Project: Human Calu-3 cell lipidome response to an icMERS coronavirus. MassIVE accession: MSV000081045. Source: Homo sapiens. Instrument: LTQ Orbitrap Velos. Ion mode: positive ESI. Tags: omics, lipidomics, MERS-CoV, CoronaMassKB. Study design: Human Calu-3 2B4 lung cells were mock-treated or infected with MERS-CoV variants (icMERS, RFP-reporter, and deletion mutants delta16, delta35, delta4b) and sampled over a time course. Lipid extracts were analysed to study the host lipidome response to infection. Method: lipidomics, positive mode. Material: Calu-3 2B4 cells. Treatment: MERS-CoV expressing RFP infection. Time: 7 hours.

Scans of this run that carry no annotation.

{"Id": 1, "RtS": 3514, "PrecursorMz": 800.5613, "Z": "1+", "masses": [120.9661, 124.9998, 145.9978, 164.0083, 184.0733, 185.0768, 186.0776, 307.2995, 445.2696, 489.2376, 637.5557, 659.5376, 677.5478, 757.5142], "heights": [12, 3, 2, 16, 100, 4, 3, 6, 2, 9, 4, 14, 2, 15]}

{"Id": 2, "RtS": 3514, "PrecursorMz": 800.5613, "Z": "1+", "masses": [184.0098, 414.3156, 489.3298, 507.3122, 659.6333, 677.6849, 757.5978], "heights": [20, 9, 3, 4, 14, 10, 100]}

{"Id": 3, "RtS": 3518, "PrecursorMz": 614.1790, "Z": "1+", "masses": [149.0449, 151.0417, 221.0844, 222.0855, 223.0810, 268.9962, 281.0509, 282.0519, 283.0485, 285.0096, 286.0099, 287.0068, 301.0594, 355.0706, 356.0708, 357.0677, 358.0681, 359.0656, 402.9822, 403.9830, 404.9809, 419.0328], "heights": [20, 10, 25, 12, 25, 11, 9, 9, 18, 10, 9, 21, 13, 21, 31, 100, 45, 57, 12, 9, 13, 9]}

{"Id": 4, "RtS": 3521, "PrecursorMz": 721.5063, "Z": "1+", "masses": [184.0178, 185.0164, 186.0595, 580.6692, 581.6223, 663.4727, 705.6261], "heights": [100, 16, 4, 11, 15, 7, 2]}

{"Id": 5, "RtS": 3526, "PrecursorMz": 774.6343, "masses": [183.9730, 184.9422, 185.9681, 633.5725, 651.6702, 731.5281], "heights": [100, 18, 4, 4, 2, 29]}

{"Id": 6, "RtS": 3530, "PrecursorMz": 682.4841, "masses": [239.1881, 283.3380, 311.3731, 350.3270, 355.8632, 368.3429, 423.7532, 537.5837, 538.7683, 540.7416, 550.7465, 558.5898, 559.6619, 562.6350, 563.8411, 584.6364, 622.7501, 629.6746, 648.7581, 663.9797, 665.0490, 665.7178], "heights": [20, 14, 25, 10, 8, 12, 8, 64, 11, 9, 9, 24, 35, 13, 12, 22, 9, 18, 8, 10, 17, 100]}

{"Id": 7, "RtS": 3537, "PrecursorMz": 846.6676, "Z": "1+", "masses": [184.0402, 661.7188, 705.6942, 786.6260, 787.6958, 788.7034], "heights": [4, 28, 100, 5, 22, 27]}

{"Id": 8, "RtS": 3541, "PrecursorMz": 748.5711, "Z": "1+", "masses": [184.0333, 185.0292, 605.6687, 606.7866, 607.6740], "heights": [25, 6, 9, 16, 100]}

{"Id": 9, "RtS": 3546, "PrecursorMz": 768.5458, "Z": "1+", "masses": [163.8849, 183.9884, 605.6107, 627.5925, 645.5803, 708.7236, 709.5696, 725.5103, 726.1626], "heights": [4, 2, 4, 54, 6, 5, 68, 100, 3]}

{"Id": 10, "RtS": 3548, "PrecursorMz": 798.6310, "masses": [183.9791, 184.9769, 656.7896, 657.6808, 738.7096, 739.6216, 755.6550], "heights": [100, 13, 3, 11, 9, 6, 3]}

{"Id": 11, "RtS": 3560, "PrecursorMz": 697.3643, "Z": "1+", "masses": [305.3129, 323.3362, 340.0429, 679.5947, 680.3784], "heights": [18, 100, 31, 17, 61]}

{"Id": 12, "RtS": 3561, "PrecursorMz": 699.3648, "masses": [305.3582, 323.3810, 324.3988, 325.3886, 340.1040, 341.1216, 342.0605, 680.0184, 681.1293, 682.3230], "heights": [6, 62, 33, 30, 11, 9, 17, 3, 7, 100]}

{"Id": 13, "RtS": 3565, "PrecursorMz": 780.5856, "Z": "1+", "masses": [387.3771, 388.3596, 389.3992, 390.3501, 391.4188, 392.3662, 393.3689, 394.3613, 418.3884, 420.4338, 421.4333, 422.4178, 639.6915, 721.6417, 761.6965, 762.7287], "heights": [5, 8, 6, 11, 4, 21, 26, 12, 4, 3, 4, 2, 100, 21, 2, 9]}

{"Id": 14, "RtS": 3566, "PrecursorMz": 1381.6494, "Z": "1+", "masses": [567.5078, 700.9407, 712.2673, 713.4270, 731.4987, 766.6287, 782.7384, 788.8440, 794.9634, 808.9664, 810.6045, 814.0587, 814.6925, 816.0155, 852.8489, 869.9469, 963.7432, 1016.0135, 1054.1975, 1320.6591, 1322.3920, 1364.5255], "heights": [7, 50, 7, 10, 20, 8, 71, 33, 11, 11, 100, 28, 50, 13, 30, 39, 15, 40, 41, 15, 9, 96]}

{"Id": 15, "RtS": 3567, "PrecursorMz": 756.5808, "masses": [95.0852, 107.0854, 109.1009, 121.1009, 146.9817, 184.0732, 294.3153, 295.3188, 296.3220, 363.2895, 364.2924, 365.2953, 391.3207, 392.2983, 392.3200, 393.2960, 394.2980, 551.5457, 573.4739, 615.5711, 697.5153, 756.5895], "heights": [5, 2, 3, 2, 10, 11, 4, 5, 2, 54, 100, 62, 5, 11, 11, 17, 9, 8, 4, 4, 20, 5]}

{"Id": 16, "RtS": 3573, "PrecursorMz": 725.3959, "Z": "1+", "masses": [164.0513, 361.3359, 362.3282, 364.3298, 365.3125, 386.3121, 578.7384, 579.6875, 583.6639, 584.7038, 600.6481, 601.6340, 605.7539, 627.6670, 666.5963, 667.3490, 680.6596, 681.6075, 682.6024, 706.6828, 707.6724, 708.4281], "heights": [8, 30, 12, 93, 68, 13, 5, 9, 6, 4, 55, 81, 16, 96, 36, 4, 4, 100, 57, 9, 28, 4]}

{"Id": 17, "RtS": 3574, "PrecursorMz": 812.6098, "masses": [183.9972, 627.6386, 628.6205, 629.6175, 751.9423, 752.6396, 753.5256], "heights": [5, 3, 16, 5, 16, 100, 33]}

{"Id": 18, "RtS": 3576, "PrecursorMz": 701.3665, "masses": [147.1771, 313.2168, 324.3176, 325.3090, 326.3944, 341.2084, 342.1402, 343.0258, 344.0769, 364.3952, 376.3588, 524.5837, 576.7187, 602.7481, 613.4600, 640.6683, 641.7496, 654.8683, 657.9614, 671.7092, 684.1215, 684.8660], "heights": [7, 8, 28, 52, 10, 12, 34, 6, 10, 44, 11, 15, 9, 14, 7, 13, 33, 17, 6, 7, 100, 26]}

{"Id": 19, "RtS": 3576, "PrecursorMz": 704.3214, "masses": [103.0630, 171.1819, 175.0204, 184.0731, 185.0769, 206.2267, 340.2929, 341.2993, 429.3243, 658.6497, 677.3647, 704.3220], "heights": [4, 3, 3, 100, 5, 3, 6, 4, 3, 3, 3, 58]}

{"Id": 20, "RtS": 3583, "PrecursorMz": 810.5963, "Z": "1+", "masses": [95.0853, 146.9818, 184.0734, 265.2524, 467.2535, 605.5508, 627.5320, 751.5241, 810.6018], "heights": [2, 100, 29, 3, 7, 54, 77, 19, 7]}

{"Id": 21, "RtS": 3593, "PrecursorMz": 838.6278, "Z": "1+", "masses": [183.9712, 653.6891, 654.6935, 655.6906, 751.7211, 761.6500, 778.6523, 779.6421, 780.5853, 791.6829, 820.7783], "heights": [67, 70, 8, 17, 3, 3, 17, 100, 4, 3, 2]}

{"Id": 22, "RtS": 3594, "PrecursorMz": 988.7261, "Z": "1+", "masses": [251.0741, 392.2634, 619.6857, 646.7361, 705.2697, 720.8330, 731.6405, 734.8466, 805.6860, 810.7859, 812.6346, 825.1783, 825.7905, 826.8499, 827.9224, 907.6586, 916.7791, 928.8026, 944.1135, 952.8858, 970.6939, 972.0302], "heights": [20, 22, 16, 38, 17, 17, 23, 19, 21, 39, 22, 16, 45, 57, 28, 21, 20, 18, 22, 33, 100, 50]}

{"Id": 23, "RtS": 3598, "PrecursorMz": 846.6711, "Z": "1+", "masses": [120.9655, 125.0004, 146.9817, 164.0085, 184.0731, 185.0768, 641.5740, 661.6091, 663.5576, 683.5908, 705.5707, 787.5533], "heights": [2, 2, 6, 3, 100, 2, 2, 13, 5, 3, 12, 7]}

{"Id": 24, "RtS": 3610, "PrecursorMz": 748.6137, "masses": [184.0091, 184.9874, 186.0112, 283.2684, 364.2809, 385.3439, 563.6245, 605.6541, 606.7067, 607.6605, 624.7155, 705.6052, 730.7809], "heights": [100, 23, 8, 2, 14, 5, 4, 7, 8, 87, 2, 3, 4]}

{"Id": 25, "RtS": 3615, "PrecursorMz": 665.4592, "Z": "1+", "masses": [495.2660, 496.2688, 497.2719, 551.3288, 552.3318, 553.3347, 608.3938, 609.3972, 665.4562], "heights": [2, 12, 18, 5, 47, 100, 11, 47, 7]}

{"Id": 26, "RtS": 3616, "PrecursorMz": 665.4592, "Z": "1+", "masses": [552.4001, 553.4031, 565.7094, 566.6485, 608.4904, 609.4494], "heights": [5, 9, 4, 16, 24, 100]}

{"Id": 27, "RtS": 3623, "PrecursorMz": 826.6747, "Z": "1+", "masses": [120.9658, 124.0366, 124.9997, 164.0079, 167.9794, 184.0732, 185.0764, 186.0779, 222.0137, 341.3034, 605.5480, 627.5342, 643.5837, 685.5485, 767.5812, 783.5245], "heights": [5, 3, 5, 4, 3, 100, 9, 3, 16, 3, 8, 7, 8, 6, 6, 7]}

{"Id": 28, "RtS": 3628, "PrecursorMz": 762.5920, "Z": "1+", "masses": [184.0282, 184.9787, 185.9537, 294.2850, 577.6506, 621.6570, 638.6617, 663.6375], "heights": [100, 12, 3, 18, 3, 6, 2, 3]}

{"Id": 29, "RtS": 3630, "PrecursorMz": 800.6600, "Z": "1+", "masses": [183.9700, 184.9615, 186.0173, 615.7551, 620.7053, 658.6719, 659.6426, 677.6715, 741.6611, 757.5772, 758.5895, 782.0668, 782.8328], "heights": [100, 15, 4, 3, 8, 2, 24, 3, 5, 17, 2, 3, 21]}

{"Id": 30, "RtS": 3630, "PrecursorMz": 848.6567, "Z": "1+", "masses": [184.0733, 848.6580], "heights": [14, 100]}

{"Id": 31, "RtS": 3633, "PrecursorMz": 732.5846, "masses": [184.0733, 266.2842, 267.2875, 339.2894, 340.2927, 341.2957, 364.2612, 365.2646, 366.2674, 367.3209, 368.3241, 369.3267, 392.2925, 393.2961, 394.2986, 714.5709], "heights": [100, 2, 3, 30, 50, 29, 9, 13, 6, 43, 77, 55, 5, 8, 5, 3]}

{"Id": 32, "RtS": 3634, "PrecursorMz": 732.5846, "masses": [183.9837, 266.2934, 267.3339, 339.3074, 340.3188, 341.2980, 364.2936, 365.2921, 366.2869, 367.3453, 368.3444, 369.3508, 391.3338, 392.3235, 393.3197, 394.3048, 419.3625, 420.3489, 591.5966, 713.6929, 714.6404], "heights": [18, 2, 3, 12, 17, 11, 69, 100, 49, 17, 30, 20, 3, 52, 80, 48, 4, 2, 5, 8, 50]}

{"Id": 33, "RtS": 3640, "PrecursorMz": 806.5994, "masses": [183.9835, 385.2921, 386.2836, 387.2755, 389.2960, 390.2970, 392.2764, 415.3260, 417.6696, 418.3257, 420.3167, 421.3415, 422.3440, 446.3126, 607.5744, 664.7443, 665.6379, 747.5585, 762.6226, 763.6914, 787.6560, 788.6439], "heights": [6, 18, 28, 16, 32, 9, 62, 30, 6, 99, 72, 100, 50, 3, 11, 4, 20, 7, 10, 3, 10, 47]}

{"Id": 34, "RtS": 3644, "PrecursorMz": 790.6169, "masses": [183.9947, 185.0078, 605.6418, 732.7051], "heights": [52, 11, 100, 3]}

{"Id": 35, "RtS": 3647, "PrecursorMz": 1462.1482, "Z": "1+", "masses": [339.6639, 341.3058, 367.3509, 392.2889, 393.2153, 590.7878, 730.6171, 731.7709, 732.5675, 744.8688, 983.0121, 1042.9377, 1389.9270, 1400.5004], "heights": [8, 31, 16, 100, 36, 25, 16, 98, 9, 29, 25, 23, 18, 5]}

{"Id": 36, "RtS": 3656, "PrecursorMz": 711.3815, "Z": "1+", "masses": [294.3117, 307.3557, 308.3791, 319.3593, 337.3800, 340.0105, 441.3098, 442.3500, 564.7029, 565.7773, 572.6702, 586.6574, 587.7233, 589.7474, 590.6736, 591.6558, 612.6667, 613.6903, 630.6993, 693.0646, 694.2875], "heights": [5, 4, 4, 27, 100, 31, 13, 20, 7, 5, 3, 7, 2, 4, 37, 25, 47, 19, 2, 5, 68]}

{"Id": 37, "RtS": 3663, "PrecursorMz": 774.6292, "masses": [184.0733, 185.0768, 186.0775], "heights": [100, 16, 5]}

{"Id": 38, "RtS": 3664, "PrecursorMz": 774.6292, "masses": [183.9634, 184.9363, 185.9240, 504.3776, 505.4088, 731.5146], "heights": [100, 18, 4, 3, 5, 7]}

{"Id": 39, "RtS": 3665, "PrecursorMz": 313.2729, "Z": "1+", "masses": [67.0321, 69.0950, 70.9930, 81.0427, 83.1125, 85.0851, 95.0422, 99.1323, 109.0537, 111.0649, 123.0536, 125.0693, 137.0500, 139.0952, 151.0954, 165.1503, 221.1748, 239.2104, 257.2419, 267.2363, 295.3340, 313.2762], "heights": [2, 4, 4, 17, 12, 5, 17, 1, 15, 4, 14, 5, 9, 3, 5, 3, 7, 54, 65, 2, 6, 100]}

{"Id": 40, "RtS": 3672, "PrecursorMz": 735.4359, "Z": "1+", "masses": [184.0171, 185.0901, 322.0435, 361.3930, 379.3770, 589.6412, 591.6874, 592.6695, 593.6785, 594.6743, 611.6487, 615.6682, 637.6588, 716.7504, 717.8373, 718.4918], "heights": [45, 3, 26, 32, 100, 18, 2, 7, 21, 19, 29, 2, 6, 3, 11, 30]}

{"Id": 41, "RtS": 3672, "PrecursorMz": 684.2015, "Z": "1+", "masses": [147.0656, 149.0449, 167.0555, 207.0325, 221.0844, 223.0637, 225.0430, 239.0952, 266.9989, 281.0513, 285.0098, 295.1029, 299.0617, 324.9865, 341.0178, 355.0703, 359.0287, 400.9849, 415.0368, 418.9954, 429.0885, 475.0040], "heights": [8, 26, 3, 8, 45, 7, 26, 14, 8, 18, 16, 4, 12, 3, 100, 66, 73, 16, 3, 5, 40, 8]}

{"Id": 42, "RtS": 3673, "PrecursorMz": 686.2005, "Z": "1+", "masses": [147.0656, 149.0447, 221.0843, 222.0850, 223.0801, 225.0428, 239.0951, 281.0510, 285.0099, 341.0174, 342.0182, 343.0155, 355.0699, 356.0702, 357.0678, 359.0284, 360.0289, 361.0258, 402.9832, 429.0878, 430.0885, 431.0869], "heights": [17, 49, 69, 16, 19, 38, 19, 21, 20, 89, 49, 100, 60, 34, 58, 63, 38, 74, 17, 23, 19, 48]}

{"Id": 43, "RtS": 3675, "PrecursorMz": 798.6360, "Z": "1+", "masses": [183.9765, 657.6354, 737.5721, 738.5919, 739.5917], "heights": [100, 14, 4, 44, 20]}

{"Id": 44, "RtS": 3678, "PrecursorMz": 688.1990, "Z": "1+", "masses": [149.0448, 151.0414, 221.0843, 222.0847, 223.0804, 225.0433, 341.0177, 342.0176, 343.0154, 344.0152, 345.0130, 356.0692, 357.0670, 358.0679, 359.0574, 360.0290, 361.0259, 362.0266, 363.0241, 431.0871, 432.0865, 433.0851], "heights": [41, 19, 38, 19, 35, 27, 38, 36, 100, 42, 42, 27, 66, 27, 32, 28, 73, 35, 32, 35, 21, 30]}

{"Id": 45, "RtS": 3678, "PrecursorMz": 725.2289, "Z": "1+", "masses": [351.1701, 361.2841, 362.3037, 364.3188, 365.3699, 386.3334, 484.4709, 578.7620, 579.7527, 600.5859, 601.7165, 626.9252, 627.7169, 649.8792, 665.6992, 666.5760, 667.7264, 681.5701, 682.5833, 706.7187, 707.6763, 708.6140], "heights": [3, 33, 13, 100, 33, 10, 5, 10, 4, 25, 10, 3, 22, 3, 5, 29, 5, 40, 15, 11, 31, 4]}

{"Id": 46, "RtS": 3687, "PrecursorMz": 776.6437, "masses": [183.9838, 184.9715, 185.9983, 652.6674], "heights": [100, 23, 6, 84]}

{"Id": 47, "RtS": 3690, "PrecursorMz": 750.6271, "masses": [183.9761, 184.9725, 185.9444, 364.2042, 390.3755, 626.6404, 707.5985], "heights": [100, 26, 8, 3, 3, 27, 2]}

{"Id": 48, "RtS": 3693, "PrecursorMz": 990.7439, "masses": [351.9961, 426.1039, 582.7371, 648.8133, 683.3560, 734.4287, 796.8315, 808.9280, 810.8336, 824.6993, 850.8851, 886.6689, 888.7112, 902.1293, 931.1422, 932.9600, 934.8531, 954.6635, 971.4161, 972.3844, 973.2371, 981.4556], "heights": [27, 37, 26, 100, 31, 44, 23, 27, 79, 30, 75, 32, 41, 26, 30, 27, 26, 63, 23, 92, 91, 33]}

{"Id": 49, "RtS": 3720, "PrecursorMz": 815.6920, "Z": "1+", "masses": [184.0131, 184.9901, 186.0099, 797.8024], "heights": [100, 10, 3, 13]}

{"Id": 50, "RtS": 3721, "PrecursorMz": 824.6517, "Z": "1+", "masses": [183.9554, 641.5742, 683.6442, 764.5795, 765.5753, 781.6863, 824.6622], "heights": [100, 5, 23, 10, 41, 8, 10]}

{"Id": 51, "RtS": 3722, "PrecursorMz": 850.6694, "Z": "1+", "masses": [183.9837, 651.7699, 709.7319, 791.6829], "heights": [29, 2, 100, 6]}

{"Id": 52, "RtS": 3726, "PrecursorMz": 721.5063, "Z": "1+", "masses": [184.0020, 184.9968, 580.7178, 702.8804, 703.7409, 704.7293], "heights": [100, 11, 20, 3, 7, 4]}

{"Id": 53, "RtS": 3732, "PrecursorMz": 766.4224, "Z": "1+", "masses": [95.0854, 97.0645, 97.1008, 120.9659, 121.1008, 135.1172, 146.9817, 164.0083, 184.0732, 185.0768, 279.2681, 294.3165, 295.3218, 321.3142, 322.3451, 323.3507, 455.2542, 603.5740, 625.5595, 668.4734, 707.4989, 723.5306], "heights": [5, 4, 4, 17, 5, 3, 18, 25, 100, 3, 6, 6, 4, 3, 3, 4, 3, 7, 6, 13, 10, 22]}

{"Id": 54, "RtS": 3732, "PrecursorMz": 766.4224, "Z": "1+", "masses": [164.0162, 184.0196, 378.3014, 406.2930, 414.4144, 428.4078, 603.7828, 625.6658, 641.6823, 643.6912, 668.6536, 707.6475, 723.6238, 747.9995, 748.7538, 749.5627], "heights": [3, 15, 2, 3, 3, 5, 3, 20, 4, 6, 14, 70, 100, 3, 6, 4]}

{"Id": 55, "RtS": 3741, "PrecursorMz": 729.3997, "masses": [183.9603, 340.3309, 343.1767, 351.3770, 352.2535, 353.3773, 390.3323, 391.4212, 392.3368, 393.3991, 404.3826, 426.4830, 493.3822, 523.6185, 557.7339, 587.8809, 667.0285, 670.5139, 693.9636, 710.7667, 711.8198, 712.6481], "heights": [18, 31, 19, 13, 29, 46, 70, 37, 34, 30, 20, 33, 23, 19, 17, 16, 14, 21, 19, 38, 100, 20]}

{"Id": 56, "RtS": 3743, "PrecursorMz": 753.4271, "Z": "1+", "masses": [163.9698, 361.2850, 362.3392, 364.3530, 365.3970, 390.4205, 392.3176, 393.3346, 414.4028, 459.3656, 611.7618, 612.6877, 628.7270, 629.6863, 655.6805, 709.6319, 710.6135, 734.8459, 735.7484], "heights": [2, 9, 10, 7, 6, 6, 52, 43, 5, 2, 2, 11, 100, 93, 8, 26, 40, 5, 22]}

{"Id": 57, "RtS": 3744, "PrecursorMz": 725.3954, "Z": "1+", "masses": [333.3193, 340.0064, 351.3436, 706.1556, 707.5882, 708.4601], "heights": [30, 20, 100, 3, 10, 47]}

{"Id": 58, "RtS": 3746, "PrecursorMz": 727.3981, "masses": [207.1358, 210.1312, 221.9155, 332.1659, 333.3410, 334.0033, 340.0220, 341.9923, 353.4187, 364.4016, 365.8604, 453.5344, 454.4506, 487.4848, 488.4343, 588.5872, 667.6771, 668.5965, 669.7404, 698.6910, 708.9300, 710.2888], "heights": [7, 4, 5, 7, 24, 7, 4, 21, 87, 6, 5, 6, 7, 5, 7, 5, 12, 16, 7, 4, 13, 100]}

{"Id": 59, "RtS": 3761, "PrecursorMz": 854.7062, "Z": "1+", "masses": [120.9652, 124.9994, 146.9815, 162.9560, 184.0732, 185.0767, 186.0784, 207.9971, 670.6070, 671.6138, 737.5411, 795.6069, 811.5547], "heights": [3, 3, 3, 4, 100, 6, 3, 3, 3, 21, 7, 13, 2]}

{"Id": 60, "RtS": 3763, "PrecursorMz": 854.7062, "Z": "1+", "masses": [184.0032, 572.3564, 647.7832, 655.7655, 669.7558, 671.7028, 674.9052, 713.8582, 731.7819, 753.7426, 767.6248, 769.7670, 774.3859, 794.7764, 795.7507, 796.8196, 811.7722, 815.9241, 816.8208, 836.8188, 837.8706, 845.9112], "heights": [12, 3, 3, 35, 4, 4, 9, 11, 3, 5, 6, 10, 3, 10, 100, 32, 19, 11, 7, 14, 6, 3]}
